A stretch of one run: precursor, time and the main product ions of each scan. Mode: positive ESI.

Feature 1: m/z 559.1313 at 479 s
No.,m/z,intensity [%]
1,559.1332,100
2,177.1139,11
3,415.1078,10
4,181.0265,9
5,266.9177,9
6,410.7593,9
7,225.0483,8
8,386.7741,8
9,261.0737,8
10,499.0569,8

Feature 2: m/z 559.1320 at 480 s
No.,m/z,intensity [%]
1,559.1263,100
2,203.1013,13
3,503.1239,13
4,505.3000,13
5,185.1323,12
6,359.1665,12
7,273.0356,12
8,498.7039,12
9,196.9430,10
10,496.7248,10

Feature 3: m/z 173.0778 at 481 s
No.,m/z,intensity [%]
1,173.0757,100
2,133.0925,15
3,131.9298,14
4,82.0252,13
5,155.1086,12
6,118.9502,11
7,167.0218,9
8,92.8978,9
9,155.9742,9
10,159.0137,9

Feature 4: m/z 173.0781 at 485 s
No.,m/z,intensity [%]
1,173.0780,100
2,133.9324,8
3,131.0581,4

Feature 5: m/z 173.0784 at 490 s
No.,m/z,intensity [%]
1,173.0773,100
2,150.0144,7
3,148.9410,6
4,131.9296,4

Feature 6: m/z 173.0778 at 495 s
No.,m/z,intensity [%]
1,173.0776,100
2,131.9323,10
3,130.0605,10
4,132.0590,9
5,151.9434,3

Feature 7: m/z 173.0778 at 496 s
No.,m/z,intensity [%]
1,173.0763,100
2,130.0625,15
3,131.9238,6
4,155.9454,3

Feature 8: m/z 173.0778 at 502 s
No.,m/z,intensity [%]
1,173.0784,100
2,149.9683,14
3,129.0306,5
4,148.9983,4
5,151.9405,3

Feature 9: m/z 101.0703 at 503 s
No.,m/z,intensity [%]
1,101.0680,100
2,88.0212,10
3,89.0024,8
4,98.0098,7

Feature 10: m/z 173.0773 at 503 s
No.,m/z,intensity [%]
1,173.0788,100
2,130.0593,9
3,131.0313,8
4,149.9355,6
5,110.9762,6
6,114.0761,5
7,115.0514,5

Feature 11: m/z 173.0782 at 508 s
No.,m/z,intensity [%]
1,173.0789,100
2,149.9453,7
3,101.0512,6
4,131.9309,5
5,127.9201,4
6,130.0630,4

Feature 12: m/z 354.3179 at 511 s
No.,m/z,intensity [%]
1,331.3061,100
2,354.3194,80
3,147.0829,19
4,89.0402,16
5,314.3014,15
6,75.0249,14
7,293.1688,14
8,95.0164,13
9,313.2943,12
10,317.9608,11

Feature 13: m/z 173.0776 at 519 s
No.,m/z,intensity [%]
1,173.0787,100
2,130.0608,20
3,160.9148,19
4,141.0743,15
5,155.9592,13
6,151.9406,12
7,130.9301,11
8,97.0743,8
9,153.9640,8
10,112.0785,7

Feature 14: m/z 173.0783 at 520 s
No.,m/z,intensity [%]
1,173.0778,100
2,130.0587,8

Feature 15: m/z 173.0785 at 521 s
No.,m/z,intensity [%]
1,173.0757,100
2,130.0649,23
3,130.9313,12
4,75.0544,11
5,96.0410,11

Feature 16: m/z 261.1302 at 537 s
No.,m/z,intensity [%]
1,261.1309,100
2,80.9510,11
3,194.8651,11
4,237.8951,9
5,194.9792,8
6,244.0672,8
7,208.8875,5

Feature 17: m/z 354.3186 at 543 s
No.,m/z,intensity [%]
1,354.3169,100
2,331.3001,47
3,314.2964,23
4,258.1169,18
5,222.0513,14
6,349.3115,14
7,308.1439,13
8,311.2859,13
9,333.2434,13
10,117.0742,12

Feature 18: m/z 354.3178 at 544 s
No.,m/z,intensity [%]
1,331.3033,100
2,354.3202,82
3,349.3096,36
4,313.3016,23
5,75.0255,19
6,117.0716,15
7,93.0343,13
8,131.0916,9
9,310.0014,9
10,340.8255,9

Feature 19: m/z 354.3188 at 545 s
No.,m/z,intensity [%]
1,354.3212,100
2,331.3020,60
3,349.3217,22
4,75.0232,13
5,312.2245,13
6,313.2928,13
7,76.9989,11
8,95.0179,10
9,169.0988,8
10,221.8794,8

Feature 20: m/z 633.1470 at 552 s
No.,m/z,intensity [%]
1,633.1514,100
2,223.0621,10
3,631.4645,7
4,298.0798,5
5,446.1147,5
6,478.7502,5
7,371.0989,5
8,184.8864,4
9,295.1473,4
10,599.1527,4

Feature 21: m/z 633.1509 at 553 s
No.,m/z,intensity [%]
1,633.1522,100
2,225.0463,9
3,80.9464,7
4,373.0946,4
5,618.8069,4
6,291.8664,4
7,631.4339,4
8,224.0610,4
9,299.0862,4
10,299.9449,4

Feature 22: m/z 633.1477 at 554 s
No.,m/z,intensity [%]
1,633.1472,100
2,375.2113,7
3,445.4496,7
4,299.0606,6
5,390.8330,6
6,225.0630,6
7,373.0934,6
8,541.0484,5
9,446.7974,5
10,226.0509,5

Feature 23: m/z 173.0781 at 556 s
No.,m/z,intensity [%]
1,173.0797,100
2,130.0617,15
3,155.9804,9
4,92.9040,7
5,151.9434,3

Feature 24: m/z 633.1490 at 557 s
No.,m/z,intensity [%]
1,633.1448,100
2,301.0551,11
3,373.0936,11
4,572.3865,11
5,364.0154,11
6,372.0934,11
7,290.9200,10
8,311.9465,10
9,449.8606,10
10,564.7812,10

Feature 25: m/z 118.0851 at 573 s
No.,m/z,intensity [%]
1,118.0850,100
2,116.9728,21
3,117.9610,12
4,117.9813,12

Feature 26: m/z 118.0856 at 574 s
No.,m/z,intensity [%]
1,118.0858,100
2,76.9334,10

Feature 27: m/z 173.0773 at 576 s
No.,m/z,intensity [%]
1,173.0776,100
2,130.0609,16
3,131.0767,10
4,143.9782,9
5,155.9791,9
6,167.9673,7

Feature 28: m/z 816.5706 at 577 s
No.,m/z,intensity [%]
1,184.0731,100
2,813.6817,12
3,816.5786,10
4,813.6146,7
5,814.6829,6
6,185.0740,6
7,812.6028,4

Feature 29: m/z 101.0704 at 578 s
No.,m/z,intensity [%]
1,101.0696,100
2,98.0074,6

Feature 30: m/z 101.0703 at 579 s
No.,m/z,intensity [%]
1,101.0705,100
2,98.0071,8
3,89.0011,6
4,88.0236,5
5,79.9971,4

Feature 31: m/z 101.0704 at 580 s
No.,m/z,intensity [%]
1,101.0718,100
2,98.0037,14
3,88.9977,8

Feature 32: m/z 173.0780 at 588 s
No.,m/z,intensity [%]
1,173.0802,100
2,86.0633,12
3,114.0916,10
4,169.9450,10
5,131.0652,8
6,133.9319,7
7,113.0347,6

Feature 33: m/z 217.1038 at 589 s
No.,m/z,intensity [%]
1,217.1044,100
2,153.9370,13
3,150.9119,13
4,176.9628,12
5,172.0883,8
6,176.0718,8
7,151.9387,7
8,133.9259,6
9,174.9520,3

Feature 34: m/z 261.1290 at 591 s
No.,m/z,intensity [%]
1,261.1298,100
2,152.9847,14
3,138.0031,11
4,217.1654,9
5,230.8656,8
6,259.1106,7
7,242.8068,6

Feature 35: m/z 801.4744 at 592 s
No.,m/z,intensity [%]
1,801.4775,100
2,184.0733,21
3,419.2390,7
4,199.1351,7
5,405.2325,6
6,405.2087,6
7,780.4980,5
8,420.2429,5
9,603.3504,5
10,181.1246,5

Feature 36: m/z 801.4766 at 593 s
No.,m/z,intensity [%]
1,801.4777,100
2,184.0737,34
3,419.2426,10
4,405.2263,9
5,199.1325,7
6,799.5674,5
7,185.0761,5
8,603.3577,5
9,207.0974,5
10,799.6687,4

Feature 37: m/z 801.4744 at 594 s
No.,m/z,intensity [%]
1,801.4773,100
2,184.0741,53
3,405.2227,10
4,199.1316,9
5,780.5023,7
6,603.3476,5
7,221.1171,4
8,797.5273,4
9,779.4947,3
10,799.6686,3

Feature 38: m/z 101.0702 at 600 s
No.,m/z,intensity [%]
1,101.0702,100
2,89.0003,4

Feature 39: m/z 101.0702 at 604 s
No.,m/z,intensity [%]
1,101.0702,100
2,98.0092,15

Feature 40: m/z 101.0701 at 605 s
No.,m/z,intensity [%]
1,101.0711,100
2,98.0060,16

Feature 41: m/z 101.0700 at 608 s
No.,m/z,intensity [%]
1,101.0699,100
2,98.0078,11
3,97.9088,3

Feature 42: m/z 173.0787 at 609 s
No.,m/z,intensity [%]
1,173.0790,100
2,130.0610,15
3,133.9106,7

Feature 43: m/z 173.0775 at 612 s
No.,m/z,intensity [%]
1,173.0777,100
2,140.9532,20
3,117.0072,10
4,151.9435,9

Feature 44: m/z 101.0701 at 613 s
No.,m/z,intensity [%]
1,101.0690,100
2,98.0085,12
3,94.9378,4
4,89.0018,4

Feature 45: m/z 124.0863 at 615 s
No.,m/z,intensity [%]
1,124.0866,100
2,115.9618,2

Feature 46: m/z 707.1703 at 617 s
No.,m/z,intensity [%]
1,707.1720,100
2,373.1015,12
3,705.4033,11
4,689.9153,11
5,364.7971,10
6,178.8851,9
7,184.0701,9
8,344.7772,9
9,704.4733,9
10,90.0639,8

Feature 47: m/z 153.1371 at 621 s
No.,m/z,intensity [%]
1,153.1381,100
2,120.0217,12
3,133.9248,9
4,112.0745,8
5,137.0386,8
6,117.9595,8
7,126.0733,8
8,120.9648,6
9,124.0881,5

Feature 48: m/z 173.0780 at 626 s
No.,m/z,intensity [%]
1,173.0776,100
2,130.0618,16
3,151.0161,7
4,158.0733,7
5,153.9432,5
6,149.9399,5
7,133.9300,4
8,113.0697,4

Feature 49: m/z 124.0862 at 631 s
No.,m/z,intensity [%]
1,124.0863,100
2,123.0914,22
3,123.9771,3
4,124.2644,2

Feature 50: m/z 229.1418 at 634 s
No.,m/z,intensity [%]
1,229.1407,100
2,171.0886,10
3,142.9928,8
4,186.9712,7
5,147.9354,6

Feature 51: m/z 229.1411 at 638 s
No.,m/z,intensity [%]
1,229.1411,100
2,186.9483,26
3,108.0482,19
4,97.0571,15
5,119.9737,14
6,153.1410,10
7,186.9774,10
8,126.0541,9
9,188.0713,9
10,184.8843,8

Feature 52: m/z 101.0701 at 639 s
No.,m/z,intensity [%]
1,101.0704,100
2,97.5128,5
3,81.0584,3

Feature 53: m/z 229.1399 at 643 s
No.,m/z,intensity [%]
1,229.1415,100
2,163.9618,13
3,184.8923,11
4,177.1010,10
5,86.0984,8
6,173.0881,8
7,148.0870,7
8,200.9598,6
9,107.0595,3
10,145.9488,3

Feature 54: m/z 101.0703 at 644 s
No.,m/z,intensity [%]
1,101.0711,100
2,93.0574,4
3,79.9971,2

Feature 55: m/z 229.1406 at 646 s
No.,m/z,intensity [%]
1,229.1393,100
2,186.9817,15
3,163.9636,10
4,170.0990,10
5,126.0580,9
6,188.9848,6
7,211.1213,6
8,214.1166,6

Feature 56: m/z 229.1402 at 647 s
No.,m/z,intensity [%]
1,229.1414,100
2,190.0952,19
3,161.0767,8
4,212.1243,7
5,189.0619,7
6,226.9106,7
7,196.0228,5
8,186.9870,5
9,211.1243,5

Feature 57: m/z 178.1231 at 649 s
No.,m/z,intensity [%]
1,178.1248,100
2,135.0855,11
3,153.9369,9
4,119.0825,9
5,122.0603,8

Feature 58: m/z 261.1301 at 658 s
No.,m/z,intensity [%]
1,261.1288,100
2,134.0461,12
3,205.0420,8
4,228.8951,8
5,255.8841,8
6,178.8816,8
7,218.8549,7
8,220.8701,6
9,189.9797,5

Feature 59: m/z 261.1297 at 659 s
No.,m/z,intensity [%]
1,261.1295,100
2,214.0194,8
3,133.9777,6

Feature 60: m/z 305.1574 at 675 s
No.,m/z,intensity [%]
1,305.1562,100
2,303.1423,33
3,168.0406,17
4,190.9048,17
5,184.8889,15
6,260.8829,11
7,136.0559,10
8,213.2417,9
9,80.9487,8
10,262.1561,8

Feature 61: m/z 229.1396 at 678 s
No.,m/z,intensity [%]
1,229.1430,100
2,186.9817,12
3,189.1105,8
4,157.0647,7
5,163.9621,7
6,182.9638,6
7,204.9888,5
8,85.1006,5
9,181.9744,5
10,105.9989,5

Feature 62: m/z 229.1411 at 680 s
No.,m/z,intensity [%]
1,229.1424,100
2,204.9369,11
3,211.1281,10
4,163.9660,10
5,145.9536,9
6,182.0900,9
7,153.0335,9
8,154.0557,8
9,181.9776,8
10,186.9451,8

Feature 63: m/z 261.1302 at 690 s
No.,m/z,intensity [%]
1,261.1295,100
2,245.0752,12
3,251.9110,10
4,256.0138,7
5,236.0662,6
6,90.9747,6
7,204.0927,6
8,190.9867,6
9,238.8674,5
10,176.1180,5

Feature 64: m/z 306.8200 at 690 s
No.,m/z,intensity [%]
1,305.1598,100
2,80.9479,39
3,305.3015,20
4,305.1278,17
5,138.9072,15
6,213.2345,12
7,82.9436,11
8,238.9009,9
9,208.9163,8
10,178.0482,7

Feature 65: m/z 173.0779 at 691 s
No.,m/z,intensity [%]
1,173.0776,100
2,130.0668,15
3,169.9531,11
4,151.9450,7
5,90.9759,7
6,131.0754,4

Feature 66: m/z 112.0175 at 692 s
No.,m/z,intensity [%]
1,98.0058,100
2,88.0051,95
3,106.0150,95
4,107.0128,91
5,97.0101,84
6,100.0143,65
7,109.0183,59
8,110.0177,26
9,89.0029,23
10,98.9978,18

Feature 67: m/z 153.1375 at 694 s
No.,m/z,intensity [%]
1,153.1388,100
2,115.9666,9
3,109.0751,8
4,126.0778,6
5,149.9540,4

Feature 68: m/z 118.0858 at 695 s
No.,m/z,intensity [%]
1,118.0854,100
2,116.9781,11
3,117.9566,10
4,118.1244,8
5,117.9777,7

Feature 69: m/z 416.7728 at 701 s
No.,m/z,intensity [%]
1,80.9476,100
2,342.7672,17
3,332.8260,15
4,208.9115,13
5,368.8497,13
6,194.0415,13
7,414.3250,13
8,200.8536,12
9,96.0447,11
10,272.2856,10

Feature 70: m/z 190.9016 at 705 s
No.,m/z,intensity [%]
1,107.0573,100
2,145.1027,56
3,150.1029,56
4,143.9942,50
5,150.0674,45
6,139.9852,41
7,190.8997,41
8,133.0678,34

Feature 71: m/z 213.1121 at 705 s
No.,m/z,intensity [%]
1,213.1138,100
2,130.0912,17
3,96.9204,9
4,185.0797,5
5,198.0982,4

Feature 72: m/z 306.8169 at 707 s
No.,m/z,intensity [%]
1,305.1587,100
2,305.3047,54
3,138.9082,33
4,80.9482,29
5,248.0035,13
6,247.1220,12
7,138.8764,10
8,305.1101,10
9,107.9651,10
10,290.0404,10

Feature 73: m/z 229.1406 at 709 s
No.,m/z,intensity [%]
1,229.1410,100
2,120.9846,9
3,119.9587,8
4,91.9829,8
5,118.9488,6
6,163.9620,6
7,142.9899,5
8,202.0304,5
9,211.1218,5
10,148.1196,5

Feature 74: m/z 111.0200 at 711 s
No.,m/z,intensity [%]
1,97.0113,100
2,106.0134,88
3,109.0126,71
4,88.0013,37
5,88.9997,26
6,107.0406,17

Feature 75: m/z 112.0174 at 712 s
No.,m/z,intensity [%]
1,97.0106,100
2,106.0120,46
3,100.0107,42
4,88.0051,34
5,109.0201,33
6,107.0036,24
7,98.0105,17
8,102.9542,12

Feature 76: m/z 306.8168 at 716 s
No.,m/z,intensity [%]
1,305.1571,100
2,80.9464,65
3,305.2374,17
4,305.2911,16
5,107.9676,16
6,208.9110,13
7,274.0992,13
8,140.9103,12
9,138.9055,11
10,98.9554,10

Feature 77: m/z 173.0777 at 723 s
No.,m/z,intensity [%]
1,173.0781,100
2,130.0606,13
3,151.9438,6
4,101.0681,4
5,133.9305,3

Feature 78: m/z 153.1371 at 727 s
No.,m/z,intensity [%]
1,153.1381,100
2,110.0776,10
3,125.0718,8
4,110.9130,5

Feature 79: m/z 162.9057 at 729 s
No.,m/z,intensity [%]
1,162.9086,100
2,135.0924,13
3,148.0722,10
4,117.9558,10
5,135.9713,10
6,116.9694,9
7,117.9799,6

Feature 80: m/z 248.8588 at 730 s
No.,m/z,intensity [%]
1,80.9469,100
2,124.0863,43
3,82.9453,24
4,189.1101,21
5,247.1620,21
6,164.1023,16
7,190.0835,16
8,90.9790,15
9,166.1154,10
10,191.9471,10

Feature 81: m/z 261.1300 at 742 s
No.,m/z,intensity [%]
1,261.1287,100
2,119.0826,8
3,245.0680,8
4,204.0490,7
5,120.9407,7
6,80.9452,6
7,158.0884,6
8,231.9053,6
9,180.8743,6
10,178.9901,6

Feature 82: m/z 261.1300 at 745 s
No.,m/z,intensity [%]
1,261.1301,100
2,82.0264,10
3,202.9917,8
4,164.9743,7
5,174.9922,7
6,186.0471,7
7,227.0584,6
8,90.9743,6
9,80.9467,5
10,161.0973,5

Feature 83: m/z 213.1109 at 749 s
No.,m/z,intensity [%]
1,213.1119,100
2,115.1103,14
3,110.0621,12
4,141.1009,10
5,83.0588,8
6,180.1014,8
7,140.9053,5

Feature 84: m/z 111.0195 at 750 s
No.,m/z,intensity [%]
1,106.0117,100
2,97.0079,92
3,88.0070,72
4,98.0079,54
5,100.0145,48
6,79.0009,34

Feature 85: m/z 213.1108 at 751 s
No.,m/z,intensity [%]
1,213.1116,100
2,130.0874,18
3,185.1675,16
4,211.0725,10

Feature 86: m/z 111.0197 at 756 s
No.,m/z,intensity [%]
1,97.0096,100
2,88.0058,68
3,98.0091,43
4,86.0173,33
5,107.9947,23

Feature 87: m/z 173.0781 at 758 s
No.,m/z,intensity [%]
1,173.0784,100
2,130.0582,11

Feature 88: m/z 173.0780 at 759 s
No.,m/z,intensity [%]
1,173.0784,100
2,130.0635,10
3,121.9138,7
4,90.9769,6

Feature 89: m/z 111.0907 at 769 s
No.,m/z,intensity [%]
1,111.0927,100
2,97.0090,53
3,109.0189,23

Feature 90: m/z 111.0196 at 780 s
No.,m/z,intensity [%]
1,98.0096,100
2,100.0149,80
3,107.0111,74

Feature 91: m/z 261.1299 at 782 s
No.,m/z,intensity [%]
1,261.1308,100
2,90.9737,10
3,206.1126,10
4,189.0860,8
5,244.0538,8
6,218.8544,7
7,82.9455,7
8,203.0633,7
9,201.9644,7
10,214.1355,7

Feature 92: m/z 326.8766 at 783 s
No.,m/z,intensity [%]
1,158.9637,100
2,90.9763,55
3,261.8969,36
4,228.8917,21
5,325.3199,20
6,279.9254,19
7,82.9437,17
8,251.9055,14
9,87.9762,13
10,135.9722,13

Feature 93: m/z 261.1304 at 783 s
No.,m/z,intensity [%]
1,261.1316,100
2,243.9048,11
3,80.9494,8
4,221.1479,7
5,90.9750,7
6,91.9823,7
7,194.0085,7
8,207.1202,7
9,238.8651,6
10,211.0059,5

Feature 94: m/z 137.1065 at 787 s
No.,m/z,intensity [%]
1,137.1079,100
2,136.0881,12
3,136.0759,10
4,136.0225,9

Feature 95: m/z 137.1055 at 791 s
No.,m/z,intensity [%]
1,137.1089,100
2,95.8960,13
3,123.0812,9
4,116.9669,7

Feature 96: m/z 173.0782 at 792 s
No.,m/z,intensity [%]
1,173.0766,100
2,128.1117,10
3,130.0592,9
4,101.0718,8
5,169.9479,5

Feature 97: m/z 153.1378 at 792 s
No.,m/z,intensity [%]
1,153.1363,100
2,124.0908,6
3,83.0602,6
4,125.0919,5

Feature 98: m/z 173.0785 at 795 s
No.,m/z,intensity [%]
1,173.0781,100
2,131.0791,6
3,130.0608,5
4,133.0846,3

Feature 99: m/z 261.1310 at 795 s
No.,m/z,intensity [%]
1,261.1301,100
2,221.0875,6
3,90.9759,5
4,194.0106,5
5,195.0121,4
6,218.1390,4
7,122.0628,4
8,205.1711,4
9,259.1155,4
10,144.9813,4

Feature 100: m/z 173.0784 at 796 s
No.,m/z,intensity [%]
1,173.0780,100
2,130.0610,13
3,113.0717,7
4,133.9294,7

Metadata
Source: Mus musculus
Acquired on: Bruker impact HD (Q-TOF)
Preparation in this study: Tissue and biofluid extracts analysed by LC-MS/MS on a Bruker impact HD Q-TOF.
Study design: Metabolomics of maternal and fetal tissues and biofluids in a mouse maternal immune stimulation (MIA) model at embryonic day 17.5. Dams were injected with saline or poly(I:C), and many organs were sampled to study the fetomaternal metabolome and the microbiome's role.
Sample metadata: time: embryonic day 17.5
Data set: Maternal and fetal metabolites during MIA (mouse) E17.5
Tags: Microbiome, pregnancy, fetomaternal
